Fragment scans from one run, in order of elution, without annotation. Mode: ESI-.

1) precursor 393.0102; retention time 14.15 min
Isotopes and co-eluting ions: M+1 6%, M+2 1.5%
strong (>30%): 78.9580 121.9426 158.9250 393.0113
medium (5-30%): 78.0177 78.0228 78.0292 78.0344 78.0412 78.0504 78.0565 78.0658 96.9685 110.0146 110.0232 121.8944 121.9076 121.9171 121.9324 121.9589 121.9698 121.9880 176.9358 181.8654 211.0230 222.1646 295.0340 356.4312

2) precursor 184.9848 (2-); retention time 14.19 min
strong (>30%): 78.9580 96.9685
medium (5-30%): 78.0299 78.0359 78.0455 78.0523 110.4662 121.9151 121.9264 121.9453 121.9701 184.9848
weak (<5%): 73.9523 77.9988 78.0204 78.0401 78.0580 78.0650 121.8955 121.9075 121.9352 121.9845 121.9932 128.8490 166.9758 182.6107

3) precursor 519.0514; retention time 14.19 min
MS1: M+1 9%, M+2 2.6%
strong (>30%): 78.9580 96.9686 121.9438 259.0228
medium (5-30%): 78.0191 78.0276 78.0329 78.0416 78.0490 78.0541 78.0600 78.0649 110.0123 110.0199 110.0289 121.8978 121.9153 121.9335 121.9664 121.9873 122.0038 138.9795 181.8807 199.0009 210.0542 210.0795 487.7438 519.0544

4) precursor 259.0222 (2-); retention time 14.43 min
strong (>30%): 78.9580 96.9686
medium (5-30%): 78.0366 78.0481 78.0566 121.9223 121.9446 121.9728 138.9796 199.0010 259.0226
weak (<5%): 78.0251 78.0703 84.1276 110.2286 121.9015 121.9627 121.9896 128.5723 168.9907 212.9200 212.9411

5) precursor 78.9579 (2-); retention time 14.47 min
strong (>30%): 78.9580
weak (<5%): 62.9630

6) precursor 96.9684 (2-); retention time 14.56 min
strong (>30%): 78.9580
medium (5-30%): 96.9686
weak (<5%): 78.0340 78.0549

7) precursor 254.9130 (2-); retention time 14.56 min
strong (>30%): 78.9580 156.9356 236.9025
medium (5-30%): 78.0194 78.0319 78.0453 78.0548 78.0657 110.0793 121.9205 121.9450 121.9649 213.0189 218.8919 254.9122
weak (<5%): 67.9009 78.0278 83.5063 95.4224 110.0881 121.8948 123.7419 128.3956 128.4065 131.6430 222.3023 224.4659 266.0267

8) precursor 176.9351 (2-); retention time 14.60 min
strong (>30%): 78.9580
medium (5-30%): 78.0203 78.0289 78.0387 78.0442 78.0509 78.0563 110.4009 121.9157 121.9340 121.9454 121.9584 121.9691 158.9245 176.9358
weak (<5%): 78.0101 78.0345 78.0604 78.0675 121.8983 121.9832 128.7328 155.9637 182.4990

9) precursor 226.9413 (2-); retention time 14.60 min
strong (>30%): 78.9580 226.9415
medium (5-30%): 78.0174 78.0277 78.0331 78.0436 78.0476 78.0521 78.0599 78.0652 109.9741 121.8964 121.9185 121.9380 121.9545 121.9650 121.9805 128.2744 156.9354 182.9512 213.6806 222.0836 244.9516
weak (<5%): 78.0223 78.0576 109.9825 121.8745 121.9898

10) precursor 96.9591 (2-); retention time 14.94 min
strong (>30%): 78.9580 96.9591
weak (<5%): 78.0325 78.0463 78.0577 79.9563

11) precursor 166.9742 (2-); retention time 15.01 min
strong (>30%): 78.9580
medium (5-30%): 78.0294 78.0426 78.0532 121.9192 121.9456 121.9644
weak (<5%): 78.0167 78.0214 78.0588 78.0640 79.9563 110.0626 110.0718 121.8943 121.9342 121.9863 128.3858

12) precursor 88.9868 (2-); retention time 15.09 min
strong (>30%): 60.9919 78.0214 78.0328 78.0440 78.0521 78.0573 78.0656
medium (5-30%): 51.6427 52.7850 63.0881 76.6202 88.9868 95.4539 95.4604 95.5025

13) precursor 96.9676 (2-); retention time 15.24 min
strong (>30%): 78.9580 79.9563
weak (<5%): 78.0319 78.0410 78.0472 78.0530

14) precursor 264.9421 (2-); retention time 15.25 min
strong (>30%): 78.9580 96.9591 166.9745
medium (5-30%): 78.0137 78.0248 78.0358 78.0467 78.0548 78.0602 78.0684 78.0911 79.9562 110.1441 110.1519 121.9173 121.9280 121.9493 121.9650 121.9913 176.9255 215.4792
weak (<5%): 53.2298 78.0202 121.8840 128.4778 182.0832 215.5004 222.4287

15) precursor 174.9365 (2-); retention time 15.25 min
strong (>30%): 78.9581 156.9261 174.9366
medium (5-30%): 76.9690 78.0336 78.0449 78.0544 94.9794 96.9588 109.8672 121.9230 121.9452 121.9626 121.9739
weak (<5%): 78.0089 78.0218 78.0688 80.5258 83.3497 93.7609 95.2376 102.1827 109.8750 121.8748 121.9000 128.1495 128.1589 181.6294

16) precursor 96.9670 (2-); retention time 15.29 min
strong (>30%): 78.9580 79.9563
medium (5-30%): 78.0305 78.0595
weak (<5%): 78.0424 78.0507

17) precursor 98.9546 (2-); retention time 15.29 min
strong (>30%): 98.9545
medium (5-30%): 81.9522
weak (<5%): 73.6828 78.0194 78.0239 78.0348 78.0456 78.0535 78.0593 78.0671 88.5760 93.7619 95.4320 106.5821 110.0806 110.0887

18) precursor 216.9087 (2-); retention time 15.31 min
strong (>30%): 96.9591
medium (5-30%): 78.0311 78.0468 121.9188 121.9495
weak (<5%): 78.0217 78.0364 78.0409 78.0536 78.0590 78.0664 79.9563 121.9003 121.9294 121.9382 121.9627 121.9736 121.9876 213.9551 216.9082

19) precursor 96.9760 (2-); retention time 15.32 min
strong (>30%): 78.9580 79.9563
medium (5-30%): 78.0424 78.0524
weak (<5%): 78.0620

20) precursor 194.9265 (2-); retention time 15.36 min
strong (>30%): 96.9591
weak (<5%): 78.0312 78.0456 78.0569 79.9563 121.9213 121.9385 121.9503

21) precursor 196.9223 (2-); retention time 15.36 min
strong (>30%): 96.9590 98.9547
medium (5-30%): 78.0092 78.0240 78.0337 78.0422 78.0475 78.0539 78.0593 78.0658 78.0705 93.7639 98.9631 110.2391 110.2471 121.9047 121.9232 121.9398 121.9508 121.9626 121.9868 121.9956 182.2377 216.7917 217.1903
weak (<5%): 101.8351 110.2022 194.0684

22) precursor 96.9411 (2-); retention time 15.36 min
strong (>30%): 79.9563
medium (5-30%): 78.0317 78.0559 78.9580
weak (<5%): 78.0423

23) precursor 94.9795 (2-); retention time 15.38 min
strong (>30%): 76.9690 94.9796
medium (5-30%): 78.0329 78.0445
weak (<5%): 78.0218 78.0494 78.0580

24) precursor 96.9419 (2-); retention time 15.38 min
strong (>30%): 79.9563
medium (5-30%): 78.9580
weak (<5%): 78.0429 78.0579

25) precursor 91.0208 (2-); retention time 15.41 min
strong (>30%): 74.9897 93.0003
medium (5-30%): 59.9662 78.0305 78.0436 78.0527 91.0210
weak (<5%): 72.9631 75.9610 77.9857 78.0361 78.0620 78.0674 93.7653

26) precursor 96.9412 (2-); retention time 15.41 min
strong (>30%): 79.9563
medium (5-30%): 78.0301 78.0427 78.0529 78.9579

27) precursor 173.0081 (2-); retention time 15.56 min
strong (>30%): 85.0285 121.9222 121.9448 121.9525
medium (5-30%): 78.0110 78.0215 78.0313 78.0365 78.0418 78.0468 78.0516 78.0548 78.0595 78.0677 93.7679 95.6513 108.5549 110.3269 110.3482 110.3568 111.0080 121.9028 121.9690 121.9761 121.9931 128.7159 129.0185 154.9468

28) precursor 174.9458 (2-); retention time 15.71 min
strong (>30%): 78.9580 156.9257
medium (5-30%): 76.9690 78.0331 78.0473 78.0537 78.0592 94.9793 121.9166 121.9274 121.9449 121.9696
weak (<5%): 78.0229 78.0417 78.0665 91.4288 93.7667 96.9590 110.1091 110.1187 121.8987 121.9544 128.4316 128.4428 146.1994 182.0322 182.0558

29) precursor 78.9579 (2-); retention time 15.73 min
strong (>30%): 78.9580
weak (<5%): 52.3680 58.5932 62.9629 70.3942 72.0990 75.1378 83.5082 95.4198 95.4281 96.9762

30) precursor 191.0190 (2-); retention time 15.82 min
strong (>30%): 87.0078 111.0077
medium (5-30%): 57.0334 78.0333 78.0429 78.0559 85.0284 121.9224 121.9411 121.9670 129.0185 191.0193
weak (<5%): 78.0225 78.0479 78.0608 78.0684 110.0354 110.0440 111.0307 121.9020 121.9514 121.9755 121.9910 173.0084 181.8963 181.9136 214.8171

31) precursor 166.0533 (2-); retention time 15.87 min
strong (>30%): 79.9563 166.0536
medium (5-30%): 78.0147 78.0198 78.0285 78.0377 78.0430 78.0537 78.0658 110.0726 110.0821 121.9079 121.9181 121.9345 121.9455 121.9686 121.9896 128.3752
weak (<5%): 70.5055 78.0050 78.0336 82.0755 93.7674 95.4121 119.0652 121.8897 148.4904 155.5397

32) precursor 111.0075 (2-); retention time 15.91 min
strong (>30%): 78.0334 78.0459 78.0566 111.0076 121.9224 121.9372 121.9482 121.9676
medium (5-30%): 50.0503 50.5577 62.6636 78.0206 78.0376 78.0407 78.0614 78.0664 95.4270 121.8987 121.9777 121.9878 128.4028 128.4149

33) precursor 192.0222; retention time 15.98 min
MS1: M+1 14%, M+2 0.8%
strong (>30%): 78.0338 78.0423 78.0537 112.0111 121.9168 121.9449 121.9654
medium (5-30%): 78.0202 78.0252 78.0652 78.0884 84.0119 85.0282 86.0316 87.0073 88.0110 111.0075 121.9006 121.9277 121.9882 182.1302 192.0224

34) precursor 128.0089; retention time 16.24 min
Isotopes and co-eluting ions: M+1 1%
strong (>30%): 78.0310 78.0365 78.0469 78.0540 121.9279 121.9474 121.9617 121.9728
medium (5-30%): 68.9910 78.0215 78.0418 78.0596 78.0670 102.0954 104.0909 110.1252 110.1387 110.1479 121.8981 128.0096

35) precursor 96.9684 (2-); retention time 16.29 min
strong (>30%): 78.9580
medium (5-30%): 78.0563 96.9684
weak (<5%): 78.0293 78.0349 78.0416 78.0465 78.0651 79.9562

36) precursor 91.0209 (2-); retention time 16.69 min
strong (>30%): 74.9897 93.0003
medium (5-30%): 59.9661 75.9610 78.0330 78.0451 78.0538 91.0210
weak (<5%): 78.0217 78.0266 78.0380 78.0491 78.0631 78.0680 93.7643 109.9071 109.9151 109.9243

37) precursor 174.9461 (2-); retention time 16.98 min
strong (>30%): 78.9580
medium (5-30%): 78.0217 78.0330 78.0443 78.0537 78.0592 78.0680 121.9208 121.9436 121.9624 121.9722 156.9441 174.9464
weak (<5%): 55.6227 63.9517 78.0149 93.7690 110.0501 121.8996 121.9893 128.3600 128.3720 181.9209

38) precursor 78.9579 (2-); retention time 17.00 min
strong (>30%): 78.9580
weak (<5%): 54.2062 61.0744 81.4875 93.4827

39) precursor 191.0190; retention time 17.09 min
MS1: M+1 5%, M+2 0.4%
strong (>30%): 87.0077 111.0078
medium (5-30%): 78.0473 78.0583 85.0285 121.9294 121.9457 129.0181 191.0193
weak (<5%): 57.0334 78.0247 78.0332 78.0389 78.0698 121.9568 121.9675 182.1586

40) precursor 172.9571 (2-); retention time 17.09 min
strong (>30%): 154.9466
medium (5-30%): 76.9692 78.0393 78.0475 78.0602 111.0079 121.9253 121.9540 121.9588 121.9777 172.9573
weak (<5%): 78.0249 78.0296 78.0338 78.0667 78.0718 109.7915 109.8005 121.9068 121.9354 121.9434 121.9667 121.9895 128.0706 154.9098 181.4983

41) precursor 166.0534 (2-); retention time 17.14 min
strong (>30%): 79.9563 166.0536
medium (5-30%): 78.0217 78.0314 78.0370 78.0425 78.0479 78.0560 78.0642 78.0686 110.0414 121.9029 121.9234 121.9457 121.9600 121.9711 121.9863 128.3336
weak (<5%): 78.0770 110.0106 110.0316 121.8116 121.8812 121.8930 121.9140 128.3434 176.0158 179.3939

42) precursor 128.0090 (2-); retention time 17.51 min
strong (>30%): 78.0247 78.0381 78.0463 78.0514 78.0571 78.0625 109.9250 121.9030 121.9275 121.9443 121.9553 121.9769 128.0092
medium (5-30%): 69.1770 78.0013 78.0299 78.0672 84.9545 88.1995 92.9117 95.2891 106.1768 109.9033 109.9168 109.9348 114.3666 121.9125 121.9663

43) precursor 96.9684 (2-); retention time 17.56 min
strong (>30%): 78.9580
medium (5-30%): 78.0395 78.0462 78.0615 96.9683
weak (<5%): 78.0274 78.0340 78.0514 78.0559 78.0655 78.0708 95.3492 109.9811 109.9978

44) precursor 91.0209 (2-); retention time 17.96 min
strong (>30%): 74.9897 93.0003
medium (5-30%): 59.9662 75.9609 78.0327 78.0425 78.0481 78.0524 78.0551 91.0210
weak (<5%): 78.0236 78.0604 78.0676 93.7682 95.3407 109.9833 109.9925

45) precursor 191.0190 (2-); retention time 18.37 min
strong (>30%): 111.0077
medium (5-30%): 78.0245 78.0369 78.0491 78.0530 78.0592 78.0683 85.0285 87.0077 121.9027 121.9268 121.9514 121.9594 121.9698 129.0181 191.0197
weak (<5%): 57.0334 78.0304 78.0439 78.0635 109.6135 109.6211 121.9364 121.9404 121.9882 127.8594 181.2075 214.8143

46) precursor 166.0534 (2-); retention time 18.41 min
strong (>30%): 79.9563 166.0537
medium (5-30%): 78.0244 78.0343 78.0399 78.0452 78.0505 78.0581 78.0636 78.0714 121.9058 121.9260 121.9463 121.9725
weak (<5%): 78.0135 87.2726 95.9062 109.9919 109.9991 110.0074 121.9573 121.9817 121.9978 128.3085 128.3206 156.3793 181.8446 181.8636

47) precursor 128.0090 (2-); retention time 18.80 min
strong (>30%): 78.0240 78.0331 78.0385 78.0473 78.0541 78.0588 78.0655 121.9285 121.9454 121.9570 121.9593 121.9685 121.9811 128.0095
medium (5-30%): 65.0978 70.5818 78.0701 100.8342 110.0805

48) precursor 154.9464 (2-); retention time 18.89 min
strong (>30%): 154.9465
medium (5-30%): 78.0372 78.0470 78.0603 121.9524 121.9666 172.9569
weak (<5%): 76.9689 78.0114 78.0226 78.0281 78.0675 78.0724 83.5971 95.3902 98.0199 102.1470 105.2766 110.0322 110.0410 121.9027 121.9135 121.9223 121.9334 121.9774 121.9911

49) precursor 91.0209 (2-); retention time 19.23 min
strong (>30%): 74.9897 93.0003
medium (5-30%): 59.9663 75.9610 78.0330 78.0457 78.0546 78.0695 91.0211
weak (<5%): 78.0287 78.0509 78.0604 95.2605 109.8961 109.9050

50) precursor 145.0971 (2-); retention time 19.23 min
strong (>30%): 121.9441 145.0973
medium (5-30%): 62.1004 77.9985 78.0048 78.0175 78.0250 78.0320 78.0375 78.0448 78.0494 78.0544 78.0639 78.0699 79.5985 80.2544 95.0928 109.7041 121.9049 121.9191 121.9305 121.9535 121.9629 121.9740 121.9811 126.5583 127.9542 127.9633

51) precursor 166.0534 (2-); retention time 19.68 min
strong (>30%): 79.9563 166.0536
medium (5-30%): 78.0297 78.0358 78.0447 78.0499 78.0576 78.0686 121.9266 121.9440 121.9548 121.9691 121.9906
weak (<5%): 66.2746 78.0217 78.0615 93.7630 95.3139 95.8393 109.9517 109.9607 121.8987 128.2441 128.2552 128.2672 181.7521 181.7688

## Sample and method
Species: Mus musculus
Acquired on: Thermo Q Exactive HF hybrid Orbitrap
Preparation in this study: Cell pellets extracted with 80% methanol plus amino acid standards, bead homogenized, dried, reconstituted in water; ZIC-pHILIC column, Q Exactive HF, polarity switching data-dependent acquisition.
Treatment: vehicle (control)
Material: cultured cells
Sample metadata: vehicle: Vehicle; chromatography: HILIC; SeQuant ZIC- pHILIC (150 x 2.1mm, 5um)
Title: Targeting Pancreatic Cancer Metabolic Dependencies through Glutamine Antagonism.
